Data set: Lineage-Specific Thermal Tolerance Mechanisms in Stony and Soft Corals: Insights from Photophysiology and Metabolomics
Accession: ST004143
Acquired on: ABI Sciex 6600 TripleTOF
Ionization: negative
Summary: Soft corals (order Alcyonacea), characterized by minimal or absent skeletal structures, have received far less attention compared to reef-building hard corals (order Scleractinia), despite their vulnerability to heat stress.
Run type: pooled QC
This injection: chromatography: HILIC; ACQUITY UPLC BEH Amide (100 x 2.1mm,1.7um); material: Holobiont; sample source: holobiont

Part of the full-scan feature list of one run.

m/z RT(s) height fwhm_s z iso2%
332.268 40 4.0e6 5 - -
621.206 40 4.0e6 7 - -
255.063 40 3.9e6 5 - -
619.373 40 3.7e6 3 - -
892.311 40 2.9e6 5 - -
819.529 40 1.2e7 5 - -
393.301 40 6.6e6 3 - -
99.020 40 5.2e6 13 - -
180.981 40 4.5e6 7 - -
184.025 40 4.1e6 9 - -
265.148 40 3.4e6 7 - -
201.041 41 1.1e7 7 - -
215.056 41 1.1e7 9 - -
269.024 41 1.0e7 3 - -
148.040 41 7.4e6 6 - -
106.041 41 7.1e6 13 - -
393.130 41 4.7e6 4 - -
296.097 41 2.9e6 9 - -
313.014 42 1.2e7 4 - -
196.911 42 1.1e7 3 - -
91.030 42 1.1e7 13 - -
165.092 42 9.5e6 13 - -
750.553 42 9.0e6 3 1 -
135.020 42 7.1e6 15 - -
79.030 42 6.5e6 12 - -
215.002 42 5.4e6 6 - -
87.020 42 5.4e6 11 - -
126.905 42 4.5e6 4 - -
253.029 42 4.2e6 5 - -
736.536 42 4.1e6 3 - -
139.051 42 3.9e6 6 - -
139.059 42 3.8e6 10 - -
240.051 42 2.9e6 5 - -
155.035 42 1.2e7 11 - -
106.005 42 3.2e6 3 - -
110.036 42 2.8e6 11 - -
208.000 42 2.1e6 14 - -
329.249 43 5.1e6 7 - -
150.039 43 2.5e6 3 - -
260.077 43 2.4e6 11 - -
168.067 43 1.6e6 7 - -
789.555 44 1.2e7 4 1 23
441.103 44 3.8e6 3 - -
196.025 44 2.7e6 9 - -
307.264 44 2.4e6 5 - -
305.249 44 2.1e6 4 - -
137.012 44 1.6e7 5 - -
149.987 44 1.3e7 5 - -
285.073 44 9.8e6 9 - -
379.983 44 8.4e6 8 1 -
183.030 44 7.1e6 6 - -
122.976 44 6.9e6 7 - -
283.003 44 2.4e6 32 - -
94.981 44 2.2e6 6 - -
525.083 44 2.0e6 4 - -
308.982 44 1.9e6 5 - -
227.032 44 1.9e6 10 - -
258.050 45 4.5e6 4 - -
245.013 45 2.1e6 11 - -
187.061 45 1.7e6 4 - -
76.019 45 1.7e6 5 - -
546.112 46 6.6e6 5 - -
269.249 46 5.9e6 4 - -
267.233 46 5.9e6 4 - -
222.041 46 3.0e6 11 - -
223.061 46 2.7e6 4 - -
225.052 46 1.8e6 7 - -
547.107 46 1.4e7 8 1 -
125.024 46 9.1e6 16 - -
370.114 46 6.1e6 3 - -
200.020 46 4.5e6 10 - -
589.216 46 3.5e6 3 - -
139.023 46 2.0e6 4 - -
109.041 46 1.8e6 7 - -
150.922 47 1.2e7 6 - -
386.109 47 9.8e6 6 - -
103.015 47 9.0e6 12 - -
148.004 47 7.9e6 6 - -
283.094 47 6.3e6 3 - -
141.019 47 6.3e6 17 - -
411.312 47 5.5e6 3 - -
121.017 47 4.5e6 7 - -
125.012 47 3.3e6 8 - -
175.015 47 3.1e6 7 - -
414.229 47 2.8e6 5 - -
265.047 47 2.8e6 8 - -
191.083 47 2.6e6 11 - -
242.086 47 2.3e6 6 - -
449.087 47 2.1e6 6 - -
123.009 47 1.8e6 5 - -
267.197 47 1.8e6 3 - -
118.041 47 1.3e6 5 - -
331.192 47 1.1e6 6 - -
221.057 48 1.3e7 9 1 -
143.035 48 1.3e7 7 - -
148.924 48 9.3e6 9 - -
392.146 48 5.4e6 5 - -
494.117 48 4.0e6 5 - -
83.014 48 3.7e6 6 - -
269.212 48 1.8e6 5 - -
532.097 48 1.7e6 5 - -
311.223 48 1.7e6 5 - -
334.105 48 1.2e6 4 - -
168.030 48 1.4e7 8 1 -
464.168 48 1.3e7 5 1 -
93.009 48 8.1e6 13 - -
326.063 48 7.9e6 5 - -
1069.557 48 5.7e6 12 - -
445.309 48 4.8e6 5 - -
239.202 48 4.4e6 3 - -
310.068 48 3.7e6 5 - -
71.014 48 3.2e6 6 - -
266.042 48 2.8e6 7 - -
276.047 48 2.7e6 5 - -
283.057 48 2.5e6 6 - -
645.353 48 2.5e6 5 - -
230.013 48 2.4e6 11 - -
365.967 48 2.0e6 5 - -
295.301 48 2.0e6 4 - -
1071.564 48 1.8e6 7 - -
161.011 48 1.7e6 8 - -
181.051 48 1.7e6 4 - -
107.025 48 1.6e6 6 - -
499.158 48 1.6e6 7 - -
364.972 48 1.6e6 4 - -
149.012 48 1.4e6 7 - -
159.030 48 1.3e6 5 - -
296.078 49 1.2e7 6 1 -
135.012 49 1.2e7 4 1 -
196.061 49 7.3e6 9 - -
247.170 49 5.3e6 3 - -
196.038 49 4.7e6 7 - -
115.040 49 3.9e6 6 - -
200.056 49 3.6e6 15 - -
175.051 49 2.8e6 6 - -
115.030 49 2.7e6 7 - -
812.495 49 2.2e6 3 - -
171.030 49 2.2e6 8 - -
492.163 49 2.2e6 6 - -
840.501 49 2.0e6 5 - -
126.936 49 2.0e6 5 - -
821.544 49 1.9e6 7 - -
169.051 49 1.7e6 7 - -
93.021 49 1.5e6 7 - -
338.055 50 5.4e6 13 - -
418.263 50 5.0e6 6 - -
429.277 50 4.8e6 5 - -
373.275 50 4.7e6 3 - -
375.291 50 4.4e6 4 - -
533.092 50 4.3e6 5 - -
810.480 50 4.1e6 3 1 -
153.031 50 3.7e6 8 - -
841.514 50 3.1e6 5 1 -
239.067 50 2.7e6 7 - -
345.243 50 2.2e6 5 - -
307.192 50 2.2e6 7 - -
181.015 50 2.1e6 9 - -
245.057 50 1.3e6 6 - -
150.020 50 1.3e6 5 - -
281.285 50 1.2e6 3 - -
267.269 50 1.6e7 5 1 -
118.005 50 8.8e6 72 - -
113.024 50 8.5e6 8 - -
89.015 50 7.9e6 9 - -
261.062 50 7.0e6 5 - -
129.056 50 5.0e6 12 - -
108.020 50 3.4e6 9 - -
150.998 50 3.1e6 74 - -
829.513 50 2.6e6 4 - -
100.817 50 1.8e6 3 - -
109.030 50 1.8e6 7 - -
174.020 50 1.6e6 7 - -
126.020 50 1.4e6 5 - -
114.934 50 1.3e6 7 - -
892.311 50 1.3e6 5 - -
207.045 51 1.0e7 6 - -
392.248 51 8.9e6 5 1 -
441.322 51 8.8e6 3 - -
375.231 51 7.0e6 7 - -
315.197 51 6.6e6 4 - -
401.247 51 5.2e6 4 - -
503.188 51 4.8e6 5 - -
839.499 51 3.7e6 5 - -
121.004 51 3.3e6 10 - -
504.189 51 2.8e6 4 - -
274.003 51 2.7e6 11 - -
485.142 51 2.4e6 10 - -
85.029 51 2.4e6 7 - -
161.046 51 2.4e6 11 - -
282.062 51 2.0e6 9 - -
504.329 51 2.0e6 4 - -
635.308 51 1.7e6 7 - -
450.152 51 1.6e6 3 - -
998.560 51 1.5e6 9 - -
737.452 51 1.4e6 7 - -
289.181 51 1.3e6 4 - -
339.120 52 1.4e7 6 1 -
184.025 52 8.9e6 5 - -
229.196 52 8.7e6 3 - -
248.080 52 6.5e6 9 - -
393.301 52 5.9e6 4 1 -
601.326 52 5.1e6 4 - -
226.019 52 2.8e6 9 - -
439.180 52 2.7e6 5 - -
293.212 52 2.2e6 8 - -
309.109 52 2.2e6 11 - -
452.255 52 2.1e6 4 - -
175.149 52 2.0e6 3 - -
437.120 52 1.9e6 11 - -
413.291 52 3.5e6 7 - -
415.180 53 1.5e6 7 - -
365.018 53 1.4e6 4 - -
142.917 53 4.3e6 8 - -
225.027 53 3.1e6 9 - -
172.918 53 2.0e6 9 - -
421.044 53 2.0e6 5 - -
485.186 54 3.9e6 3 - -
483.188 54 3.5e6 4 - -
419.046 54 2.4e6 5 - -
505.170 54 1.5e6 5 - -
317.089 55 5.4e6 8 - -
491.068 55 4.5e6 7 - -
493.065 55 4.0e6 7 - -
328.937 55 3.8e6 3 - -
507.169 55 2.3e6 3 - -
376.015 55 2.0e6 3 - -
363.020 55 1.9e6 10 - -
104.025 55 1.9e6 9 - -
378.013 55 1.8e6 4 - -
325.202 55 1.3e6 3 - -
602.446 55 8.9e5 5 - -
158.845 55 1.3e7 6 - -
162.841 55 1.2e7 6 - -
240.752 55 1.1e7 9 - -
177.870 55 5.8e6 6 - -
140.919 55 3.8e6 7 - -
176.850 55 3.5e6 9 - -
175.872 55 3.0e6 5 - -
179.868 55 2.9e6 6 - -
326.939 55 2.6e6 4 - -
241.768 55 1.7e6 9 - -
180.837 55 1.7e6 10 - -
666.323 55 1.5e6 3 - -
225.052 55 1.5e6 5 - -
399.013 56 2.0e6 7 - -
653.346 56 1.7e6 7 - -
324.987 56 1.5e6 5 - -
268.986 56 1.3e6 9 - -
184.823 57 7.2e6 7 - -
271.047 57 3.0e6 14 - -
321.040 57 2.8e6 7 - -
345.084 57 2.5e6 4 - -
318.092 57 1.2e6 5 - -
182.825 57 1.2e7 7 - -
238.754 57 1.0e7 9 - -
179.844 57 7.7e6 9 - -
239.970 57 6.4e6 7 - -
237.972 57 4.9e6 7 - -
654.342 57 3.9e6 6 1 -
397.015 57 2.9e6 6 - -
245.764 57 1.9e6 9 - -
170.920 57 1.5e6 7 - -
322.989 57 1.3e6 7 - -
196.801 57 1.2e6 5 - -
832.480 57 1.0e6 6 - -
181.842 58 8.0e6 9 - -
236.756 58 3.9e6 8 - -
243.766 58 3.9e6 8 - -
242.749 58 3.4e6 8 - -
198.799 58 1.9e6 7 - -
477.052 58 1.1e6 4 - -
627.315 59 2.3e6 5 - -
523.259 59 2.2e6 5 - -
182.840 59 1.9e6 9 - -
640.326 59 1.9e6 5 - -
562.305 59 1.8e6 6 - -
363.254 59 1.7e6 7 - -
560.307 59 1.6e6 7 - -
863.544 59 1.3e6 4 - -
264.983 59 1.5e7 5 1 104
269.981 59 1.3e7 11 - -
319.228 59 1.1e7 7 1 -
670.337 59 7.7e6 3 1 -
675.348 59 4.1e6 4 1 74
652.344 59 3.9e6 7 - -
146.000 59 1.2e6 5 - -
267.983 60 1.5e7 11 - -
937.514 60 7.1e6 8 1 27
624.312 60 5.9e6 5 1 100
668.339 60 5.7e6 5 1 -
381.265 60 3.7e6 7 - -
864.540 60 2.1e6 5 - -
229.002 61 1.3e7 9 - -
113.024 61 7.8e6 25 - -
267.197 61 4.7e6 5 1 -
434.258 61 4.0e6 6 - -
362.099 61 3.0e6 14 - -
595.422 61 2.7e6 4 - -
496.158 61 2.6e6 10 - -
230.997 61 2.1e6 23 - -
281.078 61 1.8e6 7 - -
445.272 61 1.6e6 10 - -
96.960 61 1.2e6 6 - -
290.078 61 1.1e6 9 - -
263.165 61 1.0e6 3 - -
393.301 61 1.0e7 5 1 -
317.212 61 6.0e6 9 1 -
588.412 61 5.3e6 4 1 -
299.089 61 4.7e6 11 - -
325.104 61 3.9e6 5 - -
285.052 61 3.0e6 9 - -
375.290 61 2.7e6 4 - -
181.051 61 2.6e6 11 - -
265.181 61 2.3e6 16 - -
781.279 61 2.2e6 12 - -
431.257 61 2.0e6 5 - -
649.237 61 1.6e6 9 - -
201.077 61 1.2e6 7 - -
911.498 61 1.1e6 4 - -
324.040 62 6.7e6 10 - -
122.000 62 6.6e6 72 - -
293.212 62 4.5e6 7 - -
497.167 62 2.3e6 26 - -
363.050 62 1.9e6 7 - -
783.620 62 1.9e6 14 - -
148.041 62 1.4e6 9 - -
265.083 62 1.4e6 7 - -
93.009 63 1.1e7 4 - -
491.142 63 1.1e7 11 - -
544.386 63 9.8e6 7 1 -
129.056 63 7.5e6 9 - -
231.088 63 6.0e6 7 - -
480.381 63 5.9e6 18 1 -
291.197 63 5.8e6 9 - -
226.072 63 5.7e6 17 - -
337.239 63 3.9e6 6 1 -
171.066 63 3.7e6 7 - -
200.020 63 3.7e6 7 - -
245.067 63 3.5e6 7 - -
303.073 63 3.0e6 7 - -
462.299 63 2.7e6 4 - -
359.223 63 2.1e6 6 - -
489.137 63 2.0e6 5 - -
94.005 63 2.0e6 7 - -
301.218 63 1.7e6 9 - -
161.011 63 1.6e6 10 - -
464.131 63 1.6e6 5 - -
558.401 63 1.5e6 6 - -
115.004 63 1.3e6 3 - -
226.987 63 1.3e6 7 - -
161.036 63 1.3e6 6 - -
270.062 63 1.2e6 3 - -
303.233 63 4.5e6 8 - -
184.062 63 4.4e6 12 - -
281.249 63 4.2e6 7 - -
111.009 63 3.5e6 12 - -
435.252 63 2.6e6 7 - -
485.142 63 1.6e6 9 - -
197.057 63 1.5e6 8 - -
192.067 63 1.5e6 10 - -
80.002 63 1.4e6 14 - -
113.036 63 1.4e6 5 - -
969.521 63 1.3e6 7 - -
180.030 64 1.0e7 16 - -
255.233 64 6.8e6 8 - -
453.370 64 4.2e6 16 - -
167.035 64 3.9e6 8 - -
82.041 64 3.3e6 12 - -
544.255 64 3.2e6 9 1 -
997.557 64 3.1e6 12 1 -
782.616 64 3.0e6 14 - -
885.483 64 2.8e6 5 1 -
519.174 64 2.4e6 9 - -
635.221 64 2.4e6 7 - -
592.362 64 2.1e6 8 - -
337.104 64 2.1e6 12 - -
289.181 64 2.1e6 7 - -
253.218 64 2.1e6 9 - -
283.264 64 2.0e6 6 - -
572.417 64 1.9e6 6 - -
104.025 64 1.9e6 9 - -
279.233 64 1.7e6 5 - -
100.004 64 1.5e6 8 - -
311.186 64 1.4e6 7 - -
211.073 64 1.4e6 6 - -
284.078 64 1.4e6 11 - -
110.940 64 1.3e6 5 - -
119.025 64 1.2e6 3 - -
233.057 64 1.1e6 6 - -
408.243 65 1.6e7 8 1 -
248.080 65 9.9e6 13 - -
221.057 65 7.9e6 13 - -
349.202 65 6.9e6 6 1 -
87.020 65 6.0e6 14 - -
199.061 65 4.5e6 7 - -
435.203 65 4.1e6 7 - -
100.999 65 3.8e6 12 - -
950.671 65 3.6e6 6 1 -
315.197 65 3.0e6 11 - -
295.228 65 3.0e6 7 - -
